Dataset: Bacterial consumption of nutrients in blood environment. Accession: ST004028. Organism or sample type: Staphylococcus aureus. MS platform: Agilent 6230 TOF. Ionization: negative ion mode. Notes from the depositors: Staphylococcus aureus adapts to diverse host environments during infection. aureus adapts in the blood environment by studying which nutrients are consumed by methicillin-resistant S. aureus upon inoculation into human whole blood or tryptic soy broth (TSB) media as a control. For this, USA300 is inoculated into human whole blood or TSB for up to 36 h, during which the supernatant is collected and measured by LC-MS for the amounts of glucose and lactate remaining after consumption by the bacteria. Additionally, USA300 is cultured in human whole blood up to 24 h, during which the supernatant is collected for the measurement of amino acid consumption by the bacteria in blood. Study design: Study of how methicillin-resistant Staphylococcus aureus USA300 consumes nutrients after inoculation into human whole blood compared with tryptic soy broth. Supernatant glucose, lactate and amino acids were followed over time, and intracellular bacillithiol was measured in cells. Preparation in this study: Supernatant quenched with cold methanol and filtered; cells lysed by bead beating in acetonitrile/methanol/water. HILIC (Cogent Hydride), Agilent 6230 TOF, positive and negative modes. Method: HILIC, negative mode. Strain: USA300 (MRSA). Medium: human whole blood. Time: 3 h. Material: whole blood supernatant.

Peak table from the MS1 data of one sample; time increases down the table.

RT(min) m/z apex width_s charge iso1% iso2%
7.28 680.841 1.0e4 83 - - -
7.28 994.768 7.8e3 74 - - -
7.28 968.764 6.9e3 73 - - -
7.30 892.794 2.2e4 87 - - -
7.30 1028.769 1.2e4 75 - - -
7.30 1096.755 1.1e4 70 - - -
7.32 850.817 1.2e4 94 - - -
7.33 824.806 2.8e4 96 - - -
7.33 884.803 8.6e3 64 - - -
7.33 554.865 6.6e3 12 - - -
7.33 758.833 6.5e3 8 - - -
7.35 606.872 7.4e3 92 - - -
7.35 470.896 7.3e3 112 - - -
7.37 926.778 8.3e3 83 - - -
7.37 1070.754 7.4e3 48 - - -
7.37 111.857 6.6e3 4 - - -
7.38 748.827 1.1e4 80 - - -
7.38 893.797 7.0e3 68 - - -
7.40 858.798 8.7e3 43 1 57 -
7.40 1138.740 7.5e3 53 - - -
7.40 1104.740 7.3e3 80 - - -
7.40 402.911 6.2e3 21 - - -
7.43 722.826 7.9e3 36 - - -
7.45 213.047 7.3e3 18 - - -
7.47 1002.763 7.6e3 87 - - -
7.48 790.806 9.8e3 71 - - -
7.50 866.790 1.0e4 96 - - -
7.50 145.058 8.8e3 14 - - -
7.53 334.921 6.6e3 40 - - -
7.55 638.850 8.5e3 22 - - -
7.57 690.833 8.5e3 73 - - -
7.60 832.789 8.4e3 71 - - -
7.60 1180.720 8.0e3 70 - - -
7.62 926.772 6.9e3 6 - - -
7.62 182.980 6.5e3 27 - - -
7.62 1146.719 6.3e3 66 1 70 -
7.63 402.908 6.6e3 89 - - -
7.67 1112.731 1.0e4 79 - - -
7.68 908.768 1.7e4 88 - - -
7.70 1023.752 6.3e3 49 - - -
7.72 756.818 3.6e4 102 - - -
7.72 722.817 1.0e4 45 - - -
7.72 706.831 8.2e3 19 - - -
7.72 841.785 7.2e3 90 - - -
7.72 1086.726 7.1e3 81 - - -
7.72 136.988 6.8e3 9 - - -
7.72 1052.729 6.2e3 67 - - -
7.73 1044.743 1.1e4 85 - - -
7.73 1078.728 7.0e3 75 1 64 -
7.75 1038.001 7.0e3 25 - - -
7.77 181.975 9.4e3 8 - - -
7.77 826.807 7.3e3 66 - - -
7.77 977.759 6.5e3 76 - - -
7.78 689.837 9.6e3 105 - - -
7.78 1196.692 7.7e3 71 - - -
7.80 1070.744 7.3e3 41 - - -
7.82 730.816 1.3e4 98 - - -
7.82 774.813 8.5e3 28 - - -
7.82 638.838 8.3e3 30 - - -
7.82 900.776 7.5e3 88 - - -
7.85 469.903 6.9e3 136 - - -
7.87 706.823 8.8e3 17 - - -
7.87 1128.706 7.3e3 91 - - -
7.92 798.803 1.1e4 99 - - -
7.93 934.777 9.1e3 85 - - -
7.93 950.750 8.1e3 58 - - -
7.93 1010.736 7.4e3 78 - - -
7.93 1154.712 6.1e3 80 - - -
7.95 858.771 8.2e3 86 - - -
7.97 654.833 8.3e3 58 - - -
7.97 942.749 7.8e3 86 1 66 -
7.98 976.755 1.3e4 86 - - -
7.98 334.923 7.5e3 73 - - -
7.98 842.788 7.4e3 81 - - -
7.98 594.843 7.3e3 129 - - -
8.08 486.869 7.7e3 100 - - -
8.08 984.732 6.4e3 74 1 77 -
8.10 882.765 8.3e3 94 - - -
8.10 111.856 7.3e3 6 - - -
8.10 909.772 7.3e3 77 - - -
8.10 612.850 6.3e3 67 - - -
8.13 237.087 7.0e3 17 - - -
8.15 772.793 2.9e4 101 - - -
8.15 992.730 1.1e4 89 - - -
8.15 1120.713 7.8e3 99 - - -
8.15 621.850 7.5e3 114 - - -
8.15 1018.740 6.8e3 84 - - -
8.18 622.846 9.0e3 98 - - -
8.20 840.781 2.5e4 93 - - -
8.22 1021.632 1.0e4 55 - - -
8.23 764.799 8.4e3 92 1 57 -
8.25 774.797 8.5e3 64 - - -
8.25 1144.681 6.6e3 65 - - -
8.27 738.793 7.0e3 62 - - -
8.27 857.759 6.6e3 69 - - -
8.28 662.829 1.1e4 113 1 47 -
8.28 706.809 8.6e3 54 - - -
8.30 654.818 8.0e3 22 - - -
8.30 874.748 7.3e3 30 - - -
8.30 898.739 6.9e3 66 - - -
8.30 526.856 6.3e3 124 - - -
8.32 746.789 1.1e4 85 - - -
8.32 1119.708 6.5e3 99 - - -
8.33 554.857 8.4e3 100 - - -
8.35 773.798 8.1e3 87 - - -
8.35 832.770 6.7e3 36 - - -
8.35 916.743 6.4e3 31 - - -
8.35 926.747 6.4e3 35 - - -
8.37 814.777 9.7e3 85 1 53 -
8.37 790.777 9.1e3 46 1 40 -
8.38 1060.717 9.8e3 81 1 58 -
8.38 848.761 7.3e3 75 1 62 -
8.42 704.805 3.0e4 94 - - -
8.42 638.822 9.4e3 52 - - -
8.42 181.980 8.0e3 11 - - -
8.43 924.743 1.5e4 84 1 42 -
8.45 636.818 3.0e4 88 - - -
8.45 390.880 6.4e3 40 - - -
8.47 856.754 2.0e4 78 - - -
8.47 678.802 1.1e4 75 1 38 -
8.47 1008.705 9.5e3 71 1 47 -
8.47 610.817 9.2e3 67 - - -
8.47 696.813 8.5e3 73 - - -
8.47 1076.692 7.3e3 64 - - -
8.52 705.810 8.3e3 85 - - -
8.52 637.825 6.5e3 83 - - -
8.57 788.767 2.2e4 81 - - -
8.57 136.987 9.7e3 41 - - -
8.58 181.977 1.3e4 31 - - -
8.62 174.085 7.9e3 14 - - -
8.63 762.765 8.4e3 61 - - -
8.63 211.084 6.4e3 16 - - -
8.65 279.070 7.9e3 26 - - -
8.67 301.060 1.5e4 6 - - -
8.67 240.087 8.6e3 28 - - -
8.68 164.038 7.5e3 14 - - -
8.70 210.968 8.3e3 19 - - -
8.70 232.025 6.6e3 11 - - -
8.73 942.713 7.7e3 10 - - -
8.73 780.771 7.2e3 69 - - -
8.75 1017.659 2.6e4 18 1 65 31
8.75 220.936 1.0e4 17 - - -
8.75 474.842 6.8e3 66 - - -
8.75 254.908 6.3e3 13 - - -
8.77 939.637 2.0e4 49 - - -
8.77 136.988 1.1e4 28 - - -
8.77 170.944 9.0e3 95 - - -
8.77 182.987 8.4e3 32 - - -
8.77 738.780 7.5e3 9 - - -
8.77 542.829 6.8e3 69 - - -
8.77 873.733 6.2e3 24 - - -
8.78 806.771 9.8e3 79 - - -
8.78 941.663 8.9e3 16 - - -
8.78 178.841 8.3e3 81 - - -
8.80 940.690 1.4e4 53 - - -
8.80 570.831 8.9e3 68 - - -
8.80 830.753 8.7e3 58 - - -
8.80 90.122 8.4e3 9 - - -
8.82 212.956 9.7e3 26 - - -
8.82 846.727 7.5e3 31 - - -
8.82 319.160 6.6e3 19 - - -
8.82 805.745 6.3e3 45 - - -
8.82 958.713 6.2e3 37 - - -
8.83 720.779 2.5e4 58 - - -
8.83 626.791 7.7e3 62 - - -
8.83 418.881 7.6e3 94 - - -
8.85 694.777 8.5e3 60 - - -
8.85 670.785 7.6e3 13 - - -
8.85 210.966 7.1e3 19 - - -
8.85 822.737 6.9e3 6 - - -
8.85 789.772 6.7e3 59 - - -
8.85 712.783 6.6e3 52 - - -
8.87 653.798 7.2e3 29 - - -
8.87 942.701 7.1e3 13 - - -
8.87 1038.012 6.2e3 5 - - -
8.90 568.830 2.9e4 76 - - -
8.90 872.728 1.6e4 49 - - -
8.90 806.739 1.0e4 12 - - -
8.90 721.785 6.8e3 54 - - -
8.92 652.792 2.7e4 56 - - -
8.92 804.740 1.9e4 46 - - -
8.92 654.792 9.1e3 25 - - -
8.92 1024.680 8.8e3 56 - - -
8.92 778.740 8.6e3 58 - - -
8.92 874.731 6.9e3 16 - - -
8.92 796.738 6.4e3 41 - - -
8.92 864.710 6.1e3 8 - - -
8.93 956.690 1.1e4 38 1 44 -
8.93 502.843 9.0e3 156 - - -
8.93 822.728 8.9e3 8 - - -
8.95 500.843 3.3e4 118 - - -
8.95 736.753 2.3e4 73 1 31 -
8.95 888.698 1.6e4 58 1 39 46
8.95 974.665 6.6e3 28 - - -
8.97 862.703 6.6e3 37 - - -
8.97 1023.629 6.3e3 8 - - -
8.98 584.804 2.8e4 85 - - -
8.98 586.804 1.0e4 89 - - -
8.98 728.742 7.1e3 24 - - -
8.98 878.674 6.3e3 80 - - -
9.00 820.714 1.9e4 67 1 43 61
9.00 738.752 1.1e4 79 - - -
9.00 812.704 6.4e3 16 - - -
9.02 972.660 1.1e4 56 - - -
9.02 434.855 1.1e4 94 - - -
9.02 1056.621 7.3e3 56 1 61 70
9.02 1040.640 6.3e3 74 - - -
9.02 1124.606 6.2e3 15 - - -
9.03 1074.599 6.4e3 45 - - -
9.08 197.954 7.1e3 11 - - -
9.08 753.737 6.6e3 25 - - -
9.10 836.688 2.0e4 50 - - -
9.10 838.690 1.2e4 50 1 30 -
9.10 794.715 8.3e3 132 - - -
9.10 990.637 7.8e3 50 - - -
9.10 896.658 6.4e3 62 - - -
9.12 904.674 1.5e4 52 - - -
9.12 1072.597 7.9e3 44 - - -
9.13 768.701 2.0e4 45 - - -
9.13 906.674 9.1e3 59 - - -
9.13 702.720 8.2e3 5 - - -
9.13 382.841 7.9e3 36 - - -
9.15 516.817 3.2e4 66 - - -
9.15 668.766 2.6e4 66 1 25 -
9.15 684.740 2.5e4 49 - - -
9.15 922.652 1.0e4 43 1 41 -
9.15 956.682 6.2e3 64 - - -
9.17 752.726 2.5e4 53 - - -
9.17 940.640 1.3e4 17 - - -
9.17 548.766 9.8e3 39 - - -
9.17 810.689 8.1e3 77 1 53 -
9.18 464.804 1.4e4 44 - - -
9.18 940.652 1.1e4 14 - - -
9.18 298.880 9.3e3 44 - - -
9.20 837.692 6.9e3 46 - - -
9.20 685.746 6.3e3 43 - - -
9.20 207.086 6.2e3 36 - - -
9.22 296.881 3.5e4 48 - - -
9.22 770.705 1.3e4 41 - - -
9.22 618.754 9.9e3 48 - - -
9.22 786.690 8.5e3 37 - - -
9.22 1088.576 7.6e3 42 1 54 -
9.22 761.709 6.2e3 26 - - -
9.23 302.003 1.5e4 71 - - -
9.23 1021.591 1.2e4 13 1 86 -
9.23 602.778 1.2e4 60 - - -
9.23 450.828 1.2e4 50 - - -
9.23 938.632 7.9e3 38 - - -
9.23 202.891 6.1e3 51 - - -
9.25 130.957 3.1e4 71 - - -
9.25 380.842 2.1e4 43 - - -
9.25 282.906 1.1e4 65 - - -
9.25 941.641 7.9e3 24 - - -
9.25 758.681 6.4e3 45 - - -
9.27 600.778 2.7e4 52 - - -
9.27 532.791 2.6e4 45 - - -
9.27 686.741 1.4e4 47 - - -
9.27 988.636 1.2e4 48 - - -
9.27 702.722 8.8e3 21 - - -
9.27 1090.580 6.4e3 43 - - -
9.27 466.803 6.3e3 50 - - -
9.28 616.752 2.0e4 41 - - -
9.28 852.663 1.5e4 44 - - -
9.28 920.652 1.5e4 52 1 39 -
9.28 534.790 1.1e4 49 - - -
9.28 769.707 7.0e3 41 - - -
9.28 1020.593 6.1e3 38 - - -
9.30 448.829 3.4e4 49 1 15 -
9.30 754.728 1.3e4 57 - - -
9.30 366.867 1.2e4 58 - - -
9.32 700.715 1.6e4 42 1 29 -
9.32 784.678 1.1e4 39 - - -
9.32 1004.611 9.5e3 42 - - -
9.32 868.643 8.0e3 40 - - -
9.33 136.990 8.0e3 9 - - -
9.33 145.961 8.0e3 13 - - -
9.37 744.713 7.1e3 48 - - -
9.37 632.729 6.3e3 31 - - -
9.38 234.100 8.2e3 12 - - -
9.40 854.668 1.1e4 46 - - -
9.40 936.626 9.5e3 44 1 53 -
9.40 870.653 7.2e3 42 - - -
9.42 214.919 1.0e4 45 - - -
9.43 304.000 6.8e3 86 - - -
9.45 1023.608 6.6e3 28 - - -
9.47 234.099 7.9e3 28 - - -
9.47 1038.002 7.5e3 12 - - -
9.48 331.002 1.2e4 40 - - -
9.48 332.995 1.2e4 37 - - -
9.48 826.664 7.7e3 36 - - -
9.48 1006.616 7.3e3 45 - - -
9.48 213.934 7.2e3 44 - - -
9.48 136.993 6.7e3 6 - - -
9.50 350.895 8.8e3 75 - - -
9.50 828.674 7.1e3 47 - - -
9.50 674.717 6.7e3 52 - - -
9.50 760.689 6.2e3 48 - - -
9.52 933.599 6.5e3 30 - - -
9.53 753.731 6.9e3 58 - - -
9.55 670.766 1.2e4 63 - - -
9.55 702.728 6.7e3 24 - - -
9.57 96.971 6.4e3 15 - - -
9.57 880.677 6.1e3 55 - - -
9.58 118.930 1.6e4 153 - - -
9.58 518.816 1.2e4 59 - - -
9.58 658.740 8.8e3 74 - - -
9.58 590.752 7.3e3 71 - - -
9.58 894.653 6.1e3 67 - - -
9.60 220.936 1.2e4 39 - - -
9.60 742.703 8.7e3 53 - - -
9.60 726.728 8.6e3 114 - - -
9.60 933.608 7.2e3 18 1 71 -
9.60 828.665 6.7e3 7 - - -
9.62 182.987 1.0e4 62 - - -
9.62 812.694 6.6e3 60 - - -
9.63 438.803 7.3e3 47 - - -
9.63 120.927 7.1e3 95 - - -
9.63 890.699 6.4e3 103 - - -
9.67 90.127 1.0e4 13 - - -
9.67 270.879 8.1e3 130 - - -
9.67 940.650 7.0e3 15 - - -
9.68 354.841 7.9e3 80 - - -
9.68 728.732 6.8e3 70 - - -
9.68 1023.629 6.1e3 14 - - -
9.70 660.745 6.4e3 80 - - -
9.72 1037.995 8.4e3 6 - - -
9.72 178.844 6.1e3 9 - - -
9.75 223.080 1.0e4 15 - - -
9.78 265.093 1.2e4 11 - - -
9.78 269.090 1.0e4 11 - - -
9.78 506.791 8.2e3 68 - - -
9.80 239.017 1.8e4 16 - - -
9.80 344.962 7.0e3 12 - - -
9.82 574.778 9.0e3 85 - - -
9.82 643.414 8.1e3 292 - - -
9.82 276.974 6.9e3 16 - - -
9.87 198.946 1.3e4 114 - - -
9.88 111.853 9.4e3 7 - - -
9.90 154.977 1.2e4 25 - - -
9.92 644.768 7.7e3 75 - - -
9.92 570.831 7.1e3 99 - - -
9.92 806.740 6.8e3 91 - - -
9.92 194.095 6.7e3 7 - - -
9.92 576.777 6.3e3 76 - - -
9.92 492.815 6.3e3 79 - - -
9.92 722.780 6.1e3 110 - - -
9.93 1037.996 7.0e3 6 - - -
9.95 507.338 1.2e4 151 - - -
9.95 226.052 6.9e3 12 - - -
9.97 403.263 2.7e4 144 1 36 -
9.97 138.019 1.9e4 166 - - -
9.97 90.130 1.1e4 20 - - -
9.97 581.524 1.0e4 152 - - -
9.97 157.012 7.0e3 17 - - -
9.97 196.024 6.8e3 41 - - -
9.97 940.679 6.5e3 28 - - -
9.97 262.906 6.3e3 25 - - -
9.98 177.064 9.0e3 68 - - -
9.98 515.388 7.1e3 117 - - -
9.98 362.941 6.2e3 55 - - -
10.00 710.752 9.7e3 160 - - -
10.00 211.082 8.7e3 123 - - -
10.00 260.908 6.6e3 46 - - -
10.02 213.938 1.7e4 24 - - -
10.02 301.067 1.6e4 138 - - -
10.02 217.935 7.4e3 56 - - -
10.02 256.130 7.4e3 13 - - -
10.03 248.041 6.6e3 30 - - -
10.05 266.933 1.2e4 132 - - -
10.05 111.861 9.9e3 5 - - -
10.07 298.151 1.9e4 50 - - -
10.07 220.941 1.5e4 28 - - -
10.07 250.126 1.0e4 6 - - -
10.07 872.723 7.6e3 110 - - -
10.08 461.335 1.5e4 102 - - -
10.08 788.765 1.1e4 114 - - -
10.08 422.829 9.2e3 124 - - -
10.08 642.766 9.1e3 92 - - -
10.08 796.717 6.8e3 53 - - -
10.08 712.755 6.3e3 80 - - -
10.10 558.804 1.0e4 96 - - -
10.13 780.741 6.5e3 71 - - -
10.17 262.089 1.7e4 38 - - -
10.17 194.098 9.2e3 28 - - -
10.17 778.739 8.3e3 82 - - -
10.18 237.087 3.0e4 69 1 20 -
10.18 649.512 2.4e4 71 - - -
10.18 366.138 1.8e4 48 - - -
10.18 251.098 1.1e4 20 - - -
10.18 132.948 8.4e3 20 - - -
10.18 340.231 8.1e3 109 - - -
10.18 331.081 6.9e3 31 - - -
10.20 575.327 1.2e4 68 - - -
10.20 105.960 8.7e3 177 - - -
10.20 224.996 6.8e3 15 - - -
10.20 560.803 6.7e3 105 - - -
10.22 239.017 3.2e4 12 - - -
10.22 261.000 1.2e4 16 - - -
10.22 250.114 1.1e4 8 - - -
10.22 480.132 7.8e3 20 - - -
